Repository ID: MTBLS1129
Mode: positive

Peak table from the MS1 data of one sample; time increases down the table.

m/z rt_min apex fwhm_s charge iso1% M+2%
126.989 6.38 3.8e3 47 - - -
227.127 6.38 3.5e3 5 - - -
317.208 6.39 2.2e4 4 1 19 -
356.279 6.39 5.5e3 5 - - -
229.142 6.39 3.8e3 8 - - -
239.966 6.39 6.7e3 8 - - -
277.216 6.40 8.2e3 3 1 19 -
246.125 6.41 3.8e3 3 - - -
125.086 6.43 4.5e3 17 - - -
217.104 6.44 4.0e3 4 - - -
284.330 6.44 1.4e4 3 1 20 -
251.642 6.44 5.3e3 3 1 22 -
498.227 6.44 4.4e3 4 - - -
301.609 6.44 4.0e3 3 2 28 -
459.240 6.44 3.9e3 4 - - -
457.204 6.44 3.9e3 3 - - -
339.289 6.45 2.4e4 3 1 19 -
462.297 6.45 2.3e4 3 1 23 -
480.530 6.45 1.9e4 2 - - -
284.333 6.45 1.3e4 4 1 21 -
520.304 6.46 8.5e3 3 2 46 -
255.942 6.46 6.2e3 1 - - -
596.357 6.46 4.5e3 3 - - -
372.346 6.47 1.4e4 3 1 23 -
322.631 6.47 1.3e4 4 2 32 -
272.666 6.47 1.2e4 4 2 50 -
522.766 6.47 1.2e4 2 - - -
560.312 6.47 1.2e4 3 1 24 -
485.263 6.47 1.1e4 3 - - -
499.297 6.47 1.0e4 3 2 61 -
623.295 6.47 8.2e3 4 1 30 -
541.330 6.47 8.0e3 3 2 62 -
314.641 6.47 5.1e3 5 2 48 -
596.351 6.47 4.1e3 4 - - -
590.328 6.47 4.0e3 4 1 46 -
560.307 6.47 1.2e4 3 1 23 -
782.565 6.47 8.5e3 3 - - -
629.314 6.47 7.6e3 3 1 30 -
544.577 6.47 4.2e3 2 - - -
257.601 6.47 4.0e3 4 - - -
476.245 6.48 2.1e4 3 1 18 -
433.201 6.48 2.0e4 3 1 17 -
504.342 6.48 1.4e4 3 1 26 -
239.126 6.48 7.7e3 3 - - -
456.218 6.48 5.4e3 4 - - -
474.228 6.48 4.5e3 3 - - -
506.277 6.48 3.6e3 2 - - -
260.658 6.48 6.2e3 4 - - -
324.663 6.48 5.6e3 3 2 32 -
530.322 6.50 8.8e3 3 1 32 -
198.941 6.51 1.4e4 1 - - -
101.950 6.51 1.0e4 2 - - -
318.879 6.51 1.0e4 1 - - -
231.908 6.51 8.0e3 15 - - -
151.035 6.51 7.4e3 21 - - -
100.112 6.51 5.1e3 2 - - -
77.039 6.51 3.9e3 2 - - -
666.395 6.52 4.6e3 4 - - -
572.370 6.52 7.8e3 3 - - -
421.232 6.52 3.7e3 9 - - -
481.312 6.53 1.9e4 3 - - -
300.991 6.53 8.4e3 5 1 19 18
363.319 6.53 5.8e3 4 1 28 -
502.287 6.54 9.7e3 3 1 26 -
445.334 6.54 5.0e3 18 - - -
370.349 6.54 4.9e3 4 - - -
399.176 6.55 8.2e3 3 - - -
217.104 6.55 4.8e3 5 - - -
301.140 6.55 8.3e3 5 1 19 -
371.098 6.55 3.8e3 3 1 35 -
259.153 6.55 3.6e3 3 - - -
411.093 6.56 2.1e4 3 1 31 22
406.270 6.56 1.0e4 4 - - -
524.361 6.56 7.1e3 2 - - -
398.365 6.56 4.6e3 2 1 29 -
510.355 6.58 1.1e4 5 1 23 -
255.945 6.58 8.1e3 8 - - -
524.297 6.58 6.5e3 4 - - -
471.332 6.58 3.5e3 58 - - -
452.370 6.59 5.6e3 3 1 28 -
239.966 6.60 6.2e3 17 - - -
326.379 6.61 4.5e3 2 1 28 -
229.139 6.61 3.6e3 3 - - -
682.428 6.62 1.6e4 3 1 31 8
632.391 6.62 1.3e4 3 1 32 8
360.692 6.62 1.0e4 3 1 10 -
704.409 6.62 5.9e3 3 1 35 -
251.632 6.62 1.4e4 4 2 27 -
459.218 6.62 1.4e4 4 1 20 -
251.636 6.63 1.6e4 4 2 23 -
486.295 6.63 1.5e4 4 1 25 -
508.375 6.63 1.4e4 3 1 27 -
809.320 6.63 1.2e4 4 1 39 46
636.387 6.63 7.5e3 3 1 35 -
464.531 6.63 5.1e3 2 - - -
440.410 6.63 1.2e4 3 1 26 -
502.259 6.63 8.9e3 2 1 28 -
293.662 6.64 7.8e3 3 2 33 -
780.510 6.64 5.8e3 3 - - -
273.667 6.64 4.5e3 3 - - -
570.351 6.64 3.6e3 3 - - -
506.359 6.65 9.6e3 3 1 24 -
125.087 6.65 5.1e3 5 - - -
468.306 6.65 1.4e4 3 1 21 -
255.942 6.65 7.9e3 10 - - -
217.104 6.66 5.0e3 4 - - -
375.249 6.66 7.4e3 3 - - -
736.482 6.67 7.9e3 4 1 39 -
580.358 6.67 5.3e3 8 - - -
309.278 6.67 1.4e4 3 1 23 -
274.656 6.67 8.9e3 3 2 23 -
314.340 6.67 5.7e3 3 1 20 -
229.142 6.67 3.9e3 11 - - -
766.526 6.68 5.3e3 4 1 40 -
692.456 6.70 6.8e3 4 1 42 -
350.325 6.70 1.9e4 3 1 19 -
343.224 6.70 7.7e3 3 1 23 -
394.350 6.70 5.3e3 4 1 24 -
389.219 6.70 4.8e3 3 1 21 -
172.112 6.70 3.6e3 3 - - -
722.505 6.71 8.7e3 5 - - -
151.096 6.71 8.3e3 3 - - -
360.361 6.72 6.6e3 3 1 27 -
228.229 6.72 7.7e3 3 - - -
217.101 6.72 4.9e3 2 - - -
228.233 6.73 8.3e3 4 - - -
616.357 6.73 1.3e4 5 1 30 8
678.477 6.73 1.2e4 4 1 32 9
316.664 6.73 8.2e3 6 2 34 -
648.430 6.73 6.4e3 4 1 34 -
229.139 6.74 3.7e3 2 - - -
452.312 6.75 9.9e3 5 1 26 -
634.450 6.75 1.5e4 4 1 32 -
413.273 6.76 3.8e3 26 - - -
652.417 6.77 3.5e3 4 - - -
590.426 6.77 1.8e4 4 1 29 6
255.945 6.77 7.4e3 5 - - -
604.406 6.77 5.3e3 4 - - -
394.365 6.77 3.7e3 2 - - -
217.104 6.78 5.2e3 5 - - -
762.587 6.78 4.1e3 16 - - -
546.399 6.79 1.5e4 4 1 27 10
125.086 6.79 5.7e3 7 - - -
551.354 6.79 5.2e3 5 1 33 -
547.401 6.79 4.4e3 5 1 33 -
490.330 6.80 7.7e3 3 1 26 -
507.328 6.80 6.9e3 5 1 28 -
226.157 6.80 3.5e3 4 - - -
502.372 6.81 9.3e3 4 1 29 -
560.380 6.81 4.8e3 4 - - -
463.304 6.82 7.1e3 3 - - -
622.403 6.82 6.4e3 4 - - -
125.082 6.82 5.7e3 21 - - -
419.275 6.83 7.5e3 5 1 23 -
255.942 6.83 6.4e3 13 - - -
458.345 6.83 4.8e3 5 1 29 -
516.354 6.84 3.9e3 5 - - -
375.249 6.84 7.0e3 6 1 22 -
229.142 6.85 3.7e3 4 - - -
452.312 6.85 2.4e4 3 1 20 -
450.353 6.87 6.8e3 2 1 34 -
642.371 6.87 5.2e3 6 1 31 -
722.513 6.87 3.6e3 4 1 46 -
483.324 6.88 7.5e3 3 - - -
480.306 6.88 4.2e3 3 - - -
260.638 6.89 5.9e3 2 - - -
578.382 6.89 4.2e3 3 1 34 -
546.352 6.90 1.7e4 3 1 24 -
666.439 6.90 4.6e3 4 1 35 -
104.106 6.91 1.4e4 4 1 5 -
281.662 6.91 1.4e4 3 2 26 -
454.388 6.92 1.7e4 3 1 27 -
371.766 6.92 7.1e3 34 2 41 -
229.142 6.92 4.0e3 3 - - -
239.966 6.93 5.3e3 4 - - -
312.362 6.94 1.2e4 3 1 22 -
115.963 6.95 7.6e3 153 - - -
337.104 6.95 3.8e3 55 - - -
239.969 6.95 4.4e3 3 - - -
400.378 6.96 1.1e4 3 1 26 -
125.085 6.96 6.4e3 3 - - -
309.204 6.97 8.8e3 3 1 17 -
504.341 6.97 4.7e3 5 - - -
229.139 6.97 4.2e3 8 - - -
622.407 6.97 6.5e3 3 1 30 -
688.522 6.97 4.0e3 3 1 37 -
343.789 6.97 3.5e3 23 - - -
412.780 6.98 5.0e3 4 - - -
217.104 6.99 5.6e3 11 - - -
644.494 6.99 6.0e3 3 1 30 -
441.187 7.00 7.0e3 3 1 22 -
646.407 7.00 4.5e3 4 - - -
385.292 7.00 4.5e3 4 1 28 -
321.213 7.01 1.4e4 2 - - -
198.940 7.01 1.4e4 1 - - -
101.951 7.01 1.0e4 2 1 9 -
151.035 7.01 7.2e3 16 - - -
231.908 7.01 7.1e3 1 - - -
319.198 7.01 6.7e3 2 - - -
338.342 7.01 6.6e3 2 - - -
100.113 7.01 5.0e3 1 - - -
77.039 7.01 4.2e3 3 - - -
636.385 7.02 1.0e4 4 1 30 -
443.251 7.02 5.8e3 40 - - -
448.288 7.02 5.7e3 3 - - -
385.288 7.02 4.9e3 4 - - -
421.271 7.02 1.2e4 31 - - -
566.276 7.02 8.6e3 3 1 32 -
600.467 7.02 7.8e3 3 - - -
461.265 7.02 7.1e3 4 - - -
658.371 7.02 6.7e3 3 - - -
399.216 7.02 4.6e3 3 - - -
302.615 7.02 4.0e3 3 - - -
588.258 7.02 3.5e3 3 - - -
477.229 7.03 2.4e4 4 - - -
538.242 7.03 9.6e3 3 1 27 44
310.309 7.03 7.6e3 4 - - -
518.254 7.03 7.5e3 4 1 22 -
606.413 7.03 4.4e3 6 - - -
261.650 7.03 3.8e3 3 - - -
583.268 7.03 3.5e3 3 - - -
269.643 7.03 1.2e4 4 2 28 -
482.721 7.03 1.1e4 2 - - -
501.296 7.03 9.8e3 3 2 52 -
273.163 7.03 5.1e3 4 - - -
500.244 7.03 4.4e3 4 - - -
628.393 7.03 3.5e3 4 1 28 -
556.442 7.04 1.0e4 3 1 26 -
487.278 7.05 2.5e4 3 - - -
522.322 7.05 1.9e4 3 2 54 -
543.344 7.05 1.6e4 3 2 53 -
506.359 7.05 1.6e4 3 1 28 -
524.907 7.05 1.4e4 2 1 37 -
370.366 7.05 1.4e4 3 1 22 -
323.638 7.05 1.1e4 4 2 33 -
530.377 7.05 3.8e3 3 - - -
283.175 7.05 3.6e3 3 - - -
290.669 7.06 1.9e4 4 2 33 -
631.329 7.06 1.1e4 3 1 29 -
625.310 7.06 9.0e3 3 - - -
527.375 7.06 6.5e3 3 - - -
646.276 7.06 6.2e3 2 - - -
592.346 7.06 5.6e3 4 1 35 26
332.628 7.06 4.9e3 4 - - -
315.650 7.06 4.5e3 4 2 39 -
303.192 7.06 4.4e3 4 2 44 -
614.334 7.06 4.0e3 3 - - -
311.161 7.06 3.8e3 4 2 38 -
294.189 7.06 5.6e3 4 - - -
517.369 7.06 4.3e3 4 1 23 -
517.377 7.07 4.1e3 4 - - -
468.389 7.08 9.8e3 3 1 27 -
473.346 7.08 7.5e3 3 1 20 -
396.383 7.09 5.9e3 3 1 27 -
475.280 7.09 4.6e3 8 1 29 -
372.269 7.09 3.7e3 6 - - -
429.320 7.10 1.0e4 3 1 21 -
407.335 7.10 4.7e3 3 - - -
424.362 7.10 4.6e3 3 - - -
399.769 7.11 1.5e4 68 - - -
363.310 7.11 4.6e3 4 - - -
385.292 7.11 8.5e3 3 1 23 -
669.414 7.11 4.1e3 23 - - -
255.945 7.11 3.9e3 12 - - -
341.265 7.12 8.2e3 3 1 23 -
398.762 7.12 3.6e3 62 - - -
239.966 7.12 3.5e3 3 - - -
508.340 7.13 1.7e4 3 1 24 -
371.766 7.13 7.4e3 33 - - -
441.297 7.13 5.2e3 3 - - -
297.240 7.13 4.5e3 4 1 21 -
217.107 7.13 6.0e3 8 - - -
724.529 7.13 4.9e3 4 - - -
372.275 7.13 3.6e3 6 - - -
229.139 7.14 4.1e3 8 - - -
237.219 7.14 4.0e3 3 - - -
329.268 7.14 3.4e3 3 - - -
311.255 7.15 4.8e3 4 - - -
660.421 7.15 1.1e4 3 1 31 -
636.422 7.15 8.7e3 4 1 30 -
504.344 7.15 4.7e3 5 - - -
294.671 7.15 4.1e3 4 2 53 -
682.404 7.16 9.4e3 3 1 31 -
225.911 7.16 8.7e3 65 - - -
572.368 7.16 5.2e3 4 1 29 -
412.777 7.17 5.4e3 52 - - -
400.272 7.17 6.9e3 38 - - -
261.130 7.17 5.0e3 10 - - -
472.361 7.17 4.3e3 17 1 35 -
411.308 7.18 8.7e3 3 1 31 -
125.083 7.19 7.3e3 15 - - -
437.193 7.19 3.7e3 50 - - -
638.402 7.19 2.0e4 3 1 27 7
706.525 7.20 4.2e3 3 - - -
359.150 7.21 7.1e3 3 1 23 -
285.221 7.21 6.8e3 3 1 24 -
325.202 7.21 5.2e3 2 - - -
752.537 7.21 3.8e3 2 - - -
527.318 7.22 4.0e3 11 - - -
504.277 7.22 2.0e4 3 - - -
461.234 7.22 1.5e4 3 1 20 -
522.247 7.22 8.1e3 3 1 30 51
300.288 7.22 5.7e3 3 1 22 -
485.304 7.22 4.8e3 3 2 63 -
312.325 7.22 4.2e3 4 - - -
261.646 7.22 3.5e3 3 - - -
463.258 7.22 3.5e3 4 - - -
392.289 7.22 3.5e3 5 - - -
294.315 7.23 1.4e4 3 1 20 9
466.721 7.23 1.1e4 2 - - -
484.250 7.23 5.1e3 3 - - -
448.322 7.23 3.7e3 2 - - -
526.314 7.24 1.7e4 9 - - -
445.268 7.24 6.6e3 3 1 20 -
253.652 7.24 5.2e3 3 - - -
550.280 7.24 4.9e3 3 1 42 -
534.303 7.24 4.0e3 3 1 38 -
505.283 7.24 4.2e3 4 - - -
530.358 7.24 3.9e3 3 - - -
508.374 7.25 1.4e4 3 1 22 -
510.391 7.26 1.8e4 3 1 25 5
456.404 7.26 1.0e4 3 1 32 -
374.300 7.26 8.5e3 4 1 24 -
485.112 7.27 2.2e4 3 1 37 23
548.294 7.27 4.1e3 12 - - -
752.552 7.27 4.0e3 2 - - -
445.121 7.27 3.8e3 3 - - -
197.173 7.27 1.4e4 189 - - -
282.281 7.27 3.7e3 3 - - -
317.178 7.28 2.4e4 3 1 17 -
301.204 7.28 5.2e3 3 - - -
335.151 7.29 1.3e4 3 1 22 39
482.416 7.29 4.3e3 5 - - -
385.291 7.29 5.3e3 3 1 20 -
142.981 7.30 8.3e3 4 - - -
217.104 7.30 6.3e3 4 - - -
217.107 7.31 5.7e3 2 - - -
580.360 7.31 3.8e3 4 - - -
492.345 7.32 1.8e4 3 - - -
337.104 7.32 3.6e3 20 - - -
439.236 7.33 1.0e4 3 1 27 -
319.193 7.33 3.9e3 4 - - -
197.620 7.33 3.6e3 3 - - -
337.273 7.33 1.6e4 3 1 21 -
263.237 7.33 1.5e4 3 - - -
377.266 7.33 1.2e4 3 1 25 -
355.283 7.33 9.1e3 4 1 33 -
660.422 7.33 8.4e3 4 1 32 -
245.227 7.33 7.6e3 3 - - -
746.571 7.33 5.1e3 5 - - -
672.421 7.34 1.2e4 7 1 31 -
732.440 7.34 9.5e3 4 1 33 -
710.461 7.34 7.9e3 3 1 34 -
423.761 7.34 6.4e3 7 2 57 -
650.438 7.35 1.7e4 4 1 31 6
478.328 7.35 1.3e4 59 - - -
140.998 7.35 1.2e4 90 - - -
229.139 7.35 4.5e3 13 - - -
830.549 7.36 1.7e4 7 1 40 -
702.538 7.36 4.0e3 4 - - -
311.256 7.36 3.7e3 6 - - -
326.305 7.37 5.4e3 4 1 25 -
437.195 7.37 4.2e3 8 - - -
217.104 7.38 6.5e3 3 - - -
608.393 7.38 4.1e3 7 1 32 -
658.510 7.38 4.0e3 3 1 44 -
752.535 7.39 5.3e3 7 - - -
614.483 7.41 5.3e3 3 1 34 -
412.778 7.41 5.0e3 16 - - -
492.345 7.42 1.9e4 4 - - -
229.139 7.42 4.5e3 2 - - -
400.772 7.42 3.6e3 26 - - -
504.345 7.43 5.8e3 17 - - -
570.459 7.43 5.7e3 3 - - -
698.435 7.43 5.5e3 7 - - -
372.275 7.43 3.9e3 6 2 45 -
506.360 7.43 3.5e3 14 1 31 -
411.307 7.44 6.8e3 3 1 35 -
676.453 7.44 6.5e3 6 - - -
856.564 7.45 9.3e3 8 1 42 14
526.428 7.45 6.3e3 4 - - -
835.595 7.45 5.0e3 10 - - -
807.581 7.45 4.4e3 1 - - -
372.271 7.46 3.7e3 3 - - -
373.210 7.46 1.8e4 3 1 21 -
790.556 7.46 1.0e4 10 1 36 19
368.195 7.46 9.6e3 3 - - -
351.217 7.46 8.0e3 3 1 34 -
435.181 7.46 4.5e3 4 - - -
385.167 7.47 2.3e4 3 1 22 35
311.236 7.47 1.6e4 3 1 23 -
293.225 7.47 3.7e3 3 - - -
752.553 7.47 5.7e3 4 - - -
305.247 7.48 1.1e4 4 1 21 -
459.286 7.48 3.5e3 8 - - -
482.404 7.48 5.2e3 4 - - -
816.573 7.48 4.1e3 4 - - -
166.105 7.49 3.9e3 14 - - -
807.568 7.49 4.5e3 3 - - -
443.334 7.50 5.3e3 3 - - -
